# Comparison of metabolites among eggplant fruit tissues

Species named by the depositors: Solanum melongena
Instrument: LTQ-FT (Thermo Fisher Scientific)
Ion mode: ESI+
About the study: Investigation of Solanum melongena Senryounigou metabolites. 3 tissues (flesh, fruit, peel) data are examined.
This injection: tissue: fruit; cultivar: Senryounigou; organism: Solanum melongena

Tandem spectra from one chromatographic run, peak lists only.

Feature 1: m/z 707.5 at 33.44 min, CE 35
595.5 100
596.6 29
317.2 4
577.7 2
689.5 2

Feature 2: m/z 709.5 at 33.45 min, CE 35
597.5 100
596.6 74
595.5 59
598.5 32
317.3 5
337.4 3
553.5 3
613.5 2
579.1 2

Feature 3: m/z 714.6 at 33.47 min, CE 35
696.4 100
534.5 17
573.4 3
516.5 3
552.1 2

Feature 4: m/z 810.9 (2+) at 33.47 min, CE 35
680.1 100
736.4 97
737.1 81
1164.6 31
666.1 30
788.1 29
722.7 25
1165.6 16
681.1 15
1065.5 14
1221.6 13
1222.6 9
793.6 7
1066.5 7
789.1 7
727.7 7
738.0 7
994.5 6
667.1 5
723.5 5
1166.6 4
456.3 4
672.0 4
792.8 3
728.5 3
308.3 3
439.4 3
995.5 3

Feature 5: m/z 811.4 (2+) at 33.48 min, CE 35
737.0 100
680.1 74
736.3 64
788.2 24
1164.6 23
722.6 19
666.1 19
681.1 15
1165.5 14
1221.7 11
1065.6 11
738.2 7
793.1 7
794.2 7
1222.6 7
789.2 5
994.4 5
727.7 5
1166.6 5
667.1 4
1223.8 3
723.7 3
995.6 3
728.5 3
1066.6 3
456.3 3
780.4 3
1181.5 3

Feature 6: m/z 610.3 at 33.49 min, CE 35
448.3 100
397.3 97
449.3 31
398.3 23
577.3 22
195.0 20
436.3 13
365.3 11
368.2 9
578.3 8
236.2 8
396.4 6
399.2 5
366.3 4
224.3 3
450.1 3
592.3 3
369.2 3
192.1 3
593.3 3
434.3 3
174.2 2
242.2 2
591.3 2
395.4 2

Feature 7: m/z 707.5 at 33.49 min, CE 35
595.5 100
596.5 16
317.3 3
690.6 2

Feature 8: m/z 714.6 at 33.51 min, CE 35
696.4 100
534.4 17
573.4 3
552.2 3
516.5 2

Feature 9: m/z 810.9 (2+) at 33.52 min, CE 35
736.7 100
680.6 40
679.8 30
1164.6 19
737.6 18
722.6 14
788.0 14
1165.6 11
666.0 11
788.8 11
1221.6 10
666.6 9
793.3 9
1065.5 8
728.0 5
1222.7 5
994.4 5
1066.6 5
308.3 4
1166.6 3
681.5 3
793.9 3
723.5 3
794.7 2

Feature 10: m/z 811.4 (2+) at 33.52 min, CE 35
736.6 100
679.9 38
680.6 33
737.6 23
722.7 16
1164.6 14
788.6 12
1165.5 11
665.9 9
666.6 8
787.9 8
1065.5 7
793.2 7
1221.6 6
1066.6 6
681.5 5
793.8 5
1166.6 5
723.6 5
728.2 4
1222.6 4
994.5 3
1223.7 3
308.3 2
995.5 2
727.4 2

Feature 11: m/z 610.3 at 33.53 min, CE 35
397.2 100
448.2 96
398.2 24
449.3 22
577.3 22
436.1 17
195.1 15
365.2 14
236.3 10
368.3 10
578.4 7
366.3 5
395.4 4
174.2 4
399.3 4
450.3 3
369.3 3
591.3 3
437.3 3
434.3 3
192.2 3
224.1 3
592.3 2
560.3 2
336.3 2
380.3 2
367.5 2
593.5 2

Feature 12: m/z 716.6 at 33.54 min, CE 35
697.4 100
696.6 41
698.4 23
535.5 15
534.5 11
573.5 8
574.6 4
552.1 3
553.1 3
536.5 3

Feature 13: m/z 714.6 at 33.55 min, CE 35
696.4 100
534.4 17
573.5 4

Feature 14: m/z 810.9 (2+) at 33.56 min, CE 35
736.6 100
679.8 37
680.6 28
1164.6 20
737.6 18
722.6 17
788.1 17
666.6 12
1065.6 10
1221.6 9
1165.6 9
793.2 8
665.8 8
723.5 7
994.5 6
1222.6 6
728.1 5
1166.6 4
681.6 4
1066.6 3
727.4 3
794.2 3
789.1 3
995.6 2
439.4 2
538.3 2

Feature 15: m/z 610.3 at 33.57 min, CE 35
397.2 100
448.2 99
398.3 25
449.3 25
577.3 24
368.3 14
436.1 14
195.2 13
365.3 12
578.4 9
236.2 8
366.3 6
592.5 4
450.3 4
224.2 4
437.3 3
591.4 3
399.4 3
336.3 3
560.3 3
380.3 3
337.4 2
395.3 2
174.1 2
354.2 2
369.3 2
434.3 2
593.3 2

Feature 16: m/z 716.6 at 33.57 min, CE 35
697.5 100
696.4 49
698.5 20
535.4 15
534.3 8
573.5 8
553.2 4
574.5 4
552.2 3
536.5 3

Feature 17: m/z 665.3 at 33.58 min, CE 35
455.1 100
473.1 67
437.2 31
293.3 29
647.1 27
282.8 10
419.2 9
628.9 9
437.8 8
490.8 7
648.0 6
573.4 6
486.2 5
285.3 5
367.6 4
311.3 4
409.3 4
644.5 4
630.4 3
580.2 3
629.7 3
195.3 3
257.2 3
267.3 3
393.4 3
275.4 3
341.3 3
337.5 2

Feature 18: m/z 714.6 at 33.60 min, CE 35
696.4 100
534.5 15
573.5 4
516.6 3

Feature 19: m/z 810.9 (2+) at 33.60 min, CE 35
680.1 100
736.4 99
737.1 92
666.2 29
1164.6 28
722.6 27
1165.7 17
787.8 17
681.0 16
788.7 15
1221.6 13
793.6 12
1065.5 11
1222.6 10
1066.5 10
738.3 10
723.6 10
727.7 10
994.5 8
1166.6 7
667.2 5
792.7 5
308.4 5
1223.6 4
538.3 3
795.3 3
728.7 3
657.6 3

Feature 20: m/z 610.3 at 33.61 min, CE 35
397.2 100
448.2 91
398.3 29
449.3 26
577.3 26
365.2 14
195.2 13
436.2 13
368.2 10
578.3 8
236.1 7
366.4 5
592.3 4
450.2 4
336.4 3
395.4 3
591.3 3
434.4 3
579.3 3
437.1 3
174.2 3
369.3 3
413.3 2
399.5 2

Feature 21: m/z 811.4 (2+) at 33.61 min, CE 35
736.6 100
680.1 48
1164.5 20
737.6 19
722.7 15
1165.6 13
788.7 12
665.8 11
681.1 11
793.3 10
787.9 9
666.5 9
1221.6 9
1065.5 8
727.7 7
994.6 4
1222.7 4
723.6 4
1166.6 3
1066.6 3
794.2 3
667.4 3
728.6 3
308.3 2
1223.8 2
682.4 2

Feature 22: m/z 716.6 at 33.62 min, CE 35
697.4 100
696.4 33
698.5 21
535.4 11
534.4 8
573.4 7
574.5 4
553.2 4
552.1 3

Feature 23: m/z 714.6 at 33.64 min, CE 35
696.4 100
534.4 16
573.4 3

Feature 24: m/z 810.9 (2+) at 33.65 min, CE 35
736.6 100
679.8 30
680.6 30
722.7 20
788.2 19
737.6 18
1164.5 17
666.2 14
1165.6 12
1065.5 10
1221.6 9
727.8 9
793.2 8
1222.6 6
789.1 4
1066.6 4
1166.7 4
794.2 4
681.4 3
994.5 3
671.6 3
780.5 3
667.0 2
995.6 2
456.2 2
538.3 2
723.6 2

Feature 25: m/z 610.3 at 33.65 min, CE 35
448.2 100
397.2 97
398.3 25
577.3 25
449.3 24
195.1 19
436.2 14
365.2 13
368.2 11
236.3 9
578.3 8
396.5 8
366.2 5
399.3 4
395.4 4
437.2 3
174.2 3
450.3 3
369.3 3
592.4 3
434.2 3
591.3 3
348.2 2
224.2 2
413.2 2
381.4 2
404.3 2

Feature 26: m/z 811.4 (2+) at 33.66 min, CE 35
737.1 100
680.1 88
736.4 87
1164.5 26
666.1 25
681.1 24
722.7 24
788.6 20
1165.6 16
787.9 16
1221.6 14
1065.5 13
793.2 11
738.0 10
1222.6 8
727.7 8
1166.5 8
994.6 7
1066.6 7
723.6 6
728.6 5
789.4 5
308.2 4
667.2 4
793.9 4
538.5 3
1067.7 3
794.6 3

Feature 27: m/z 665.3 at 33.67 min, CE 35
455.2 100
473.1 56
437.2 20
293.4 17
419.3 9
646.7 6
283.3 6
629.4 4
311.4 4
275.4 3
648.4 3
456.1 2

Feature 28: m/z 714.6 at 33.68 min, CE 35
696.4 100
534.4 19
573.5 4
516.5 2
697.3 2
552.2 2

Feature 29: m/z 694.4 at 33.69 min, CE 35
497.3 100
353.3 73
659.3 54
514.8 34
335.4 25
261.3 13
243.2 11
513.9 6
461.5 3
405.3 3
479.3 3
676.4 2
419.4 2
317.4 2

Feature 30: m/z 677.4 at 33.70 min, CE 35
497.3 100
353.3 90
659.3 39
335.3 23
261.3 20
243.2 17
405.4 7
479.6 7
514.9 6
461.4 5
443.4 4
233.6 3
317.4 3
565.8 3
303.4 3
279.4 3
419.5 3
369.4 2

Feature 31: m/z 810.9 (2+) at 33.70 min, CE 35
680.1 100
737.1 90
736.4 87
1164.5 33
722.7 28
788.1 27
666.3 26
1165.5 19
681.0 17
1221.6 15
1065.5 14
793.7 12
1222.7 11
667.2 8
727.8 8
994.6 8
1166.7 7
738.3 7
1066.6 7
792.9 6
679.3 5
789.0 5
723.6 5
308.3 4
1223.7 4
555.3 4
671.2 4
794.4 4

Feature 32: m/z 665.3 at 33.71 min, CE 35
455.2 100
473.0 58
437.3 23
293.3 16
647.2 8
419.2 5
456.3 4
283.1 3
471.8 2
311.4 2

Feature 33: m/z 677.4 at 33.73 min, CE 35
353.2 100
497.4 98
659.2 55
335.3 28
261.4 25
461.3 9
243.4 7
515.1 6
279.4 4
479.2 4
405.3 4
317.4 3
325.1 3
387.5 3
443.1 2
657.3 2
315.2 2

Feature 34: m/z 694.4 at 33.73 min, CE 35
497.3 100
353.2 68
659.2 41
514.9 33
335.4 22
261.3 13
243.2 8
479.3 4
514.0 4
461.4 3
405.3 2

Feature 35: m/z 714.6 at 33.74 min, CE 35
696.4 100
534.4 16
573.5 3
516.7 2
552.0 2

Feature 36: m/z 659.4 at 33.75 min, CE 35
335.3 100
479.3 99
443.4 93
461.3 68
369.4 52
351.3 45
377.3 39
497.1 33
303.4 25
444.4 24
387.4 22
333.3 20
261.3 20
317.3 19
425.4 18
419.4 17
336.5 16
480.3 14
345.2 14
431.5 13
235.3 13
327.4 13
405.3 13
315.4 13
211.1 12
365.2 11
243.2 11
299.3 11

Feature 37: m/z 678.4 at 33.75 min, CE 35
497.2 100
353.3 94
659.2 47
335.3 27
261.3 20
514.5 17
660.3 14
243.3 11
498.4 9
354.4 7
479.3 7
515.3 6
461.4 4
317.5 3
336.4 3
405.4 3

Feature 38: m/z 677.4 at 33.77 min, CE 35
497.3 100
353.3 76
659.3 54
335.4 25
261.4 20
243.4 18
479.1 5
461.3 5
514.6 5
405.3 5
515.3 3
419.1 3
443.4 2
317.2 2
215.2 2
369.5 2

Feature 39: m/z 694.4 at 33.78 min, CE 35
497.3 100
353.2 83
659.2 46
514.8 28
335.3 25
261.3 16
243.2 11
514.1 9
479.4 5
461.2 3

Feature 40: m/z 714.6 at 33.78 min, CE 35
696.3 100
534.4 14
697.4 4
573.5 3

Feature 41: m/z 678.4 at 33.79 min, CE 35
497.3 100
353.3 85
659.2 45
335.3 28
261.2 14
498.3 13
515.2 11
243.3 11
354.3 10
514.4 7
461.5 6
660.2 5
479.1 5
262.3 3

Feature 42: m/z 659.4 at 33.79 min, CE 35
443.4 100
479.3 92
335.3 85
369.4 59
461.3 54
351.4 48
497.4 36
377.3 26
425.4 23
303.4 22
387.4 20
444.4 19
327.3 17
333.2 16
309.3 16
419.4 15
345.4 15
480.3 14
315.3 13
341.4 13
405.4 12
389.4 12
261.3 11
462.4 10
235.2 10
431.5 10
249.4 10
241.3 9

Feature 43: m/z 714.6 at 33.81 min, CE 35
696.4 100
534.5 15
573.5 3
516.5 2

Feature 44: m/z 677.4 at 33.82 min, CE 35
497.2 100
353.4 73
659.3 49
335.3 31
261.3 22
243.3 18
461.4 6
514.6 6
479.3 4
482.9 4
657.8 3
485.1 3
661.2 3
369.2 2
279.4 2
405.5 2
443.2 2

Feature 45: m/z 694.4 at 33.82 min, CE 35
497.3 100
353.2 74
659.3 41
514.9 31
261.2 17
335.3 17
514.0 7
243.3 7
658.7 4
479.2 3
461.3 2
405.4 2

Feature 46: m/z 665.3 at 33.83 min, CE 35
455.3 100
473.1 49
437.2 17
293.3 10
419.2 8
647.2 8
629.2 4
283.2 3

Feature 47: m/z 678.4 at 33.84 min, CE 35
497.3 100
353.3 64
659.2 49
261.4 30
335.4 23
514.7 12
660.3 12
498.4 11
354.4 11
243.3 11
479.5 5
574.4 5
405.3 4
419.9 4
515.6 4
336.5 3
485.0 3
443.2 2
215.3 2
351.7 2
369.6 2
461.1 2
230.4 2

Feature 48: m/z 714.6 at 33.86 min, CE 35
696.4 100
534.5 17
573.4 4
516.5 2

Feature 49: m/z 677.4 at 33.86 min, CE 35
497.3 100
353.4 87
335.3 54
659.2 39
405.0 20
243.2 19
261.3 18
514.5 10
317.2 9
547.4 8
565.5 6
451.9 6
484.2 5
435.6 5
501.1 5
660.5 5
271.2 5
434.6 4
263.4 4
369.3 4
479.3 4
485.4 4
327.3 3
323.3 3
233.0 3
425.3 3
541.9 2
558.3 2

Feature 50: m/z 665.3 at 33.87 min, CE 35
455.3 100
473.0 41
437.2 17
647.1 8
293.3 7
419.4 5
472.4 4
283.2 2

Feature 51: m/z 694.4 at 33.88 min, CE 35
497.4 100
353.3 50
659.3 34
514.4 24
335.2 17
515.1 11
261.3 10
243.3 6
461.4 4
676.7 4
479.5 3
677.4 3
405.1 3
501.0 2
549.4 2
423.2 2
